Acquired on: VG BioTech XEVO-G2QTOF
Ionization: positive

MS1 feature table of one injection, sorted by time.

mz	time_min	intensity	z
143.104	4.58	1.2e2	-
706.232	4.59	1.9e2	-
130.047	4.60	1.1e2	-
608.279	4.60	1.1e2	-
169.974	4.61	3.0e2	-
527.195	4.61	2.0e2	-
433.108	4.61	1.6e2	-
625.163	4.61	3.2e2	-
163.039	4.62	2.9e2	-
777.227	4.62	1.7e2	-
627.167	4.62	1.1e2	-
181.120	4.62	1.5e2	-
625.178	4.62	1.4e2	-
153.127	4.63	1.2e2	-
946.789	4.63	1.1e2	-
169.978	4.63	2.6e2	-
154.992	4.63	2.0e2	-
359.158	4.63	2.0e2	-
158.003	4.63	1.9e2	-
211.126	4.63	1.8e2	-
199.988	4.63	1.5e2	-
112.015	4.63	1.4e2	-
237.146	4.63	1.1e2	-
156.966	4.63	1.1e2	-
119.086	4.63	2.8e2	-
433.115	4.63	2.6e2	-
777.296	4.63	1.8e2	-
625.156	4.64	3.9e2	-
128.950	4.64	3.7e2	-
650.231	4.64	3.3e2	-
633.235	4.64	3.2e2	-
863.564	4.64	1.9e2	-
154.988	4.64	1.8e2	-
125.095	4.64	1.8e2	-
588.269	4.64	1.8e2	-
733.296	4.64	1.3e2	-
423.105	4.64	2.3e2	1
186.952	4.64	1.8e2	-
509.177	4.64	1.8e2	-
593.180	4.65	1.8e2	-
779.253	4.65	1.6e2	-
141.091	4.66	1.5e2	-
565.127	4.66	1.1e2	-
186.958	4.69	2.8e2	-
590.288	4.70	2.5e2	-
158.001	4.70	1.9e2	-
1047.932	4.70	1.8e2	-
839.329	4.70	1.2e2	-
188.961	4.70	1.1e2	-
251.142	4.70	1.1e2	-
643.165	4.70	2.7e2	-
590.274	4.71	2.6e2	1
169.981	4.71	1.9e2	-
835.254	4.71	1.9e2	-
806.315	4.71	1.3e2	-
163.038	4.71	3.9e2	-
450.109	4.71	3.3e2	-
171.147	4.71	2.3e2	-
509.192	4.71	1.9e2	-
153.127	4.71	1.8e2	-
236.143	4.71	1.5e2	-
209.154	4.71	1.4e2	-
143.109	4.71	1.1e2	-
110.021	4.71	3.0e2	-
837.294	4.71	1.8e2	-
606.273	4.71	1.6e2	-
130.049	4.71	1.5e2	-
527.178	4.71	1.4e2	-
139.112	4.71	1.2e2	-
149.931	4.71	1.1e2	-
643.185	4.71	3.1e2	1
528.191	4.71	2.2e2	-
662.246	4.71	1.2e2	-
147.932	4.72	1.1e2	-
545.203	4.72	3.6e2	-
529.186	4.72	1.4e2	-
878.390	4.73	2.1e2	-
877.559	4.73	2.0e2	-
731.823	4.73	1.8e2	-
630.189	4.74	2.5e2	-
690.229	4.74	1.8e2	-
285.629	4.74	1.7e2	-
627.174	4.74	1.5e2	-
706.240	4.74	1.1e2	-
731.644	4.74	3.2e2	-
169.978	4.74	3.0e2	-
527.191	4.74	2.1e2	-
158.003	4.74	2.1e2	-
154.990	4.74	1.7e2	-
609.142	4.74	1.3e2	-
529.197	4.74	2.1e2	-
731.805	4.74	1.8e2	-
693.237	4.74	1.8e2	-
125.094	4.74	1.7e2	-
606.285	4.74	1.6e2	-
632.234	4.74	1.5e2	-
570.244	4.74	1.3e2	-
593.158	4.74	1.3e2	-
1011.160	4.74	1.2e2	-
731.324	4.75	2.4e2	-
509.182	4.75	2.2e2	-
1006.669	4.75	2.1e2	-
565.189	4.75	1.2e2	-
513.214	4.75	1.1e2	-
1006.651	4.76	3.1e2	-
611.178	4.76	2.6e2	-
877.364	4.76	1.9e2	-
593.174	4.76	1.8e2	-
130.963	4.76	1.7e2	-
877.590	4.76	1.6e2	-
1006.903	4.76	2.8e2	2
565.206	4.76	2.5e2	-
509.197	4.76	1.6e2	-
427.167	4.76	1.2e2	-
705.249	4.76	1.1e2	-
433.117	4.77	2.0e2	-
560.394	4.77	1.6e2	-
590.269	4.77	1.2e2	-
510.192	4.77	1.2e2	-
1341.195	4.77	1.2e2	-
877.569	4.78	3.4e2	1
1342.190	4.78	2.9e2	-
877.777	4.78	2.8e2	-
1006.386	4.78	2.3e2	-
1007.166	4.78	1.9e2	-
184.984	4.78	1.4e2	-
182.961	4.78	1.2e2	-
153.128	4.78	1.2e2	-
1096.738	4.78	1.1e2	2
588.260	4.79	1.6e2	-
749.303	4.79	1.2e2	-
662.261	4.80	3.5e2	-
763.253	4.80	1.6e2	-
690.232	4.84	2.1e2	-
130.970	4.84	1.1e2	-
571.250	4.85	1.9e2	-
139.984	4.85	1.1e2	-
171.994	4.86	2.6e2	-
519.108	4.86	1.3e2	-
400.361	4.86	1.3e2	-
199.988	4.86	1.1e2	-
572.258	4.87	2.2e2	-
555.241	4.87	1.9e2	-
171.990	4.87	1.6e2	-
533.215	4.87	1.3e2	-
301.628	4.88	2.0e2	-
554.250	4.89	2.7e2	-
819.272	4.89	2.0e2	-
763.284	4.89	1.3e2	-
197.117	4.89	1.3e2	-
527.201	4.90	3.5e2	-
650.199	4.90	2.9e2	-
483.202	4.90	2.5e2	-
607.147	4.90	1.4e2	-
655.180	4.90	1.3e2	-
457.206	4.91	2.0e2	-
512.210	4.91	2.3e2	-
611.184	4.91	2.1e2	-
465.188	4.91	1.4e2	-
154.992	4.92	1.4e2	-
527.182	4.92	3.3e2	-
611.170	4.92	2.7e2	-
629.200	4.92	2.6e2	-
610.167	4.92	2.1e2	-
630.198	4.92	2.0e2	-
818.277	4.92	1.8e2	-
439.195	4.92	1.7e2	-
650.188	4.92	1.6e2	-
495.184	4.92	1.3e2	-
545.202	4.93	2.8e2	-
593.190	4.93	1.4e2	-
618.237	4.93	1.4e2	-
531.234	4.93	1.4e2	-
818.309	4.93	1.1e2	-
449.115	4.93	2.7e2	-
495.210	4.93	2.3e2	-
457.214	4.93	1.7e2	-
581.210	4.93	3.6e2	-
186.956	4.93	2.5e2	-
495.202	4.93	2.4e2	-
128.951	4.93	2.2e2	-
153.127	4.93	2.0e2	-
169.975	4.94	2.7e2	-
512.197	4.94	2.5e2	-
629.211	4.94	1.6e2	-
449.097	4.94	1.3e2	-
495.174	4.94	1.3e2	-
629.185	4.94	2.2e2	-
593.165	4.94	2.0e2	-
531.225	4.94	1.7e2	-
546.211	4.94	1.1e2	-
648.221	4.95	2.7e2	-
421.187	4.95	1.6e2	-
148.057	4.95	1.1e2	-
237.148	4.95	1.5e2	-
190.958	4.95	1.1e2	-
211.132	4.96	1.5e2	-
308.090	4.96	1.4e2	-
449.108	4.96	3.7e2	-
195.136	4.96	1.6e2	-
181.121	4.96	1.4e2	-
139.988	4.96	1.3e2	-
609.184	4.99	3.9e2	-
112.018	4.99	3.4e2	-
154.988	4.99	1.5e2	-
130.967	5.00	2.9e2	-
565.166	5.00	2.7e2	-
630.182	5.00	1.6e2	-
591.162	5.00	2.1e2	-
128.948	5.00	1.9e2	-
805.280	5.00	1.4e2	-
577.165	5.00	1.3e2	-
209.148	5.00	1.2e2	-
90.505	5.00	1.1e2	-
777.237	5.01	3.4e2	-
449.097	5.01	2.5e2	-
778.287	5.01	1.8e2	-
566.217	5.01	1.4e2	-
393.242	5.02	1.9e2	-
629.165	5.02	1.2e2	-
421.232	5.02	1.1e2	-
171.145	5.03	2.2e2	-
123.117	5.04	1.3e2	-
225.150	5.06	1.8e2	-
1153.334	5.06	1.8e2	-
667.193	5.06	1.8e2	-
163.041	5.06	1.7e2	-
149.929	5.06	1.1e2	-
501.190	5.07	2.2e2	-
1071.381	5.07	1.8e2	-
666.175	5.07	1.7e2	-
720.105	5.07	1.4e2	-
530.188	5.07	1.1e2	-
634.225	5.08	2.6e2	-
725.368	5.08	2.3e2	-
209.155	5.08	1.6e2	-
763.119	5.14	1.5e2	-
169.081	5.14	1.2e2	-
188.960	5.14	1.1e2	-
1019.390	5.16	3.5e2	-
463.178	5.16	3.1e2	-
550.205	5.16	2.1e2	-
465.237	5.16	2.1e2	-
582.205	5.16	2.0e2	-
820.280	5.18	2.2e2	-
820.305	5.18	2.1e2	-
512.190	5.18	1.9e2	-
598.237	5.18	1.4e2	-
765.148	5.18	1.3e2	-
644.190	5.18	1.3e2	-
483.239	5.20	2.0e2	-
186.956	5.20	1.7e2	-
1121.332	5.21	1.1e2	-
525.174	5.23	2.0e2	-
130.965	5.23	1.9e2	-
670.206	5.23	1.7e2	-
554.250	5.23	1.3e2	-
598.211	5.26	3.1e2	-
205.138	5.26	1.8e2	-
647.141	5.26	1.1e2	-
573.135	5.27	2.6e2	-
576.308	5.27	1.6e2	-
199.987	5.27	1.1e2	-
818.262	5.29	4.0e2	-
611.189	5.29	3.1e2	-
594.176	5.29	2.9e2	-
467.214	5.29	1.7e2	-
467.173	5.31	4.0e2	-
449.195	5.31	3.0e2	-
1219.299	5.31	2.6e2	-
634.305	5.31	2.3e2	-
565.214	5.32	3.6e2	-
513.210	5.32	2.7e2	-
749.128	5.32	2.6e2	-
747.154	5.32	2.0e2	-
211.133	5.32	1.3e2	-
583.229	5.34	3.1e2	-
554.260	5.34	1.8e2	-
595.176	5.35	3.0e2	-
665.136	5.35	1.5e2	-
163.037	5.39	1.4e2	-
557.238	5.39	1.2e2	-
185.153	5.40	3.5e2	-
442.262	5.40	1.1e2	-
449.117	5.40	1.3e2	-
497.231	5.40	1.1e2	-
759.325	5.41	2.0e2	-
167.143	5.41	2.0e2	-
90.505	5.41	1.4e2	-
497.216	5.41	1.2e2	-
610.273	5.42	2.6e2	-
287.055	5.42	2.0e2	-
621.180	5.42	2.0e2	-
609.132	5.42	1.2e2	-
513.223	5.43	4.0e2	-
640.190	5.43	3.3e2	-
499.238	5.43	1.2e2	-
155.104	5.44	2.5e2	-
762.132	5.44	1.3e2	-
1054.367	5.46	4.0e2	-
137.133	5.46	3.1e2	-
149.929	5.46	1.1e2	-
628.176	5.49	2.4e2	-
183.136	5.49	1.9e2	-
581.200	5.49	1.8e2	-
737.100	5.49	1.8e2	-
1172.356	5.49	1.8e2	-
139.113	5.49	1.7e2	-
125.096	5.49	1.5e2	-
1287.258	5.49	1.5e2	-
137.094	5.49	1.4e2	-
267.199	5.49	1.1e2	-
527.135	5.53	2.3e2	-
763.151	5.53	1.8e2	-
1290.324	5.53	1.5e2	-
225.148	5.55	1.6e2	-
195.135	5.55	1.1e2	-
761.135	5.57	3.2e2	-
591.155	5.57	1.8e2	-
668.190	5.57	1.8e2	-
765.142	5.57	1.7e2	-
163.038	5.57	1.7e2	-
263.161	5.57	1.2e2	-
765.110	5.58	2.3e2	-
209.153	5.59	1.6e2	-
465.188	5.60	2.3e2	-
153.124	5.60	2.0e2	-
580.189	5.60	2.6e2	-
128.950	5.60	2.0e2	-
449.106	5.60	1.7e2	-
169.976	5.61	2.4e2	-
169.086	5.61	1.3e2	-
130.050	5.61	1.2e2	-
531.214	5.62	2.2e2	-
147.929	5.62	1.2e2	-
361.092	5.65	2.1e2	-
183.135	5.65	2.0e2	-
158.003	5.65	1.6e2	-
148.062	5.65	1.5e2	-
547.209	5.65	1.4e2	-
608.145	5.65	1.4e2	-
626.158	5.65	1.6e2	-
163.043	5.65	1.4e2	-
609.152	5.65	1.3e2	-
139.986	5.65	1.1e2	-
590.278	5.66	1.9e2	-
171.994	5.66	1.5e2	-
169.980	5.67	2.3e2	-
1289.828	5.67	1.6e2	3
968.139	5.67	1.4e2	-
481.169	5.67	1.3e2	-
684.217	5.67	1.1e2	-
481.190	5.68	3.3e2	1
1289.495	5.68	2.5e2	-
130.968	5.68	2.0e2	-
131.534	5.68	1.3e2	-
111.523	5.68	1.3e2	-
333.086	5.68	1.2e2	-
544.200	5.69	2.0e2	-
153.127	5.69	2.0e2	-
493.207	5.70	2.0e2	-
157.121	5.70	1.4e2	-
531.229	5.70	1.3e2	-
102.032	5.70	1.1e2	-
188.964	5.70	1.1e2	-
639.176	5.71	3.8e2	1
549.231	5.71	3.6e2	-
567.152	5.71	3.3e2	-
513.219	5.71	1.4e2	-
492.189	5.72	2.8e2	-
449.194	5.72	2.2e2	-
546.234	5.72	1.8e2	-
324.102	5.72	1.5e2	-
595.188	5.73	3.1e2	-
621.190	5.73	1.8e2	-
718.308	5.74	3.4e2	-
595.169	5.74	2.2e2	-
158.003	5.74	1.2e2	-
541.221	5.75	1.8e2	-
433.164	5.76	2.1e2	-
449.232	5.76	1.8e2	-
565.218	5.76	1.5e2	-
431.220	5.79	2.9e2	-
599.216	5.79	3.8e2	-
548.223	5.79	1.3e2	-
481.220	5.81	1.2e2	-
493.195	5.82	2.0e2	-
567.220	5.82	2.0e2	-
494.191	5.84	2.2e2	-
153.090	5.84	2.1e2	-
652.203	5.84	1.5e2	-
748.154	5.86	2.0e2	1
614.278	5.86	1.9e2	-
612.273	5.86	1.3e2	-
612.164	5.88	3.9e2	-
530.224	5.88	3.9e2	-
749.135	5.88	2.8e2	-
591.149	5.88	2.7e2	-
745.136	5.88	2.6e2	-
652.183	5.88	1.9e2	-
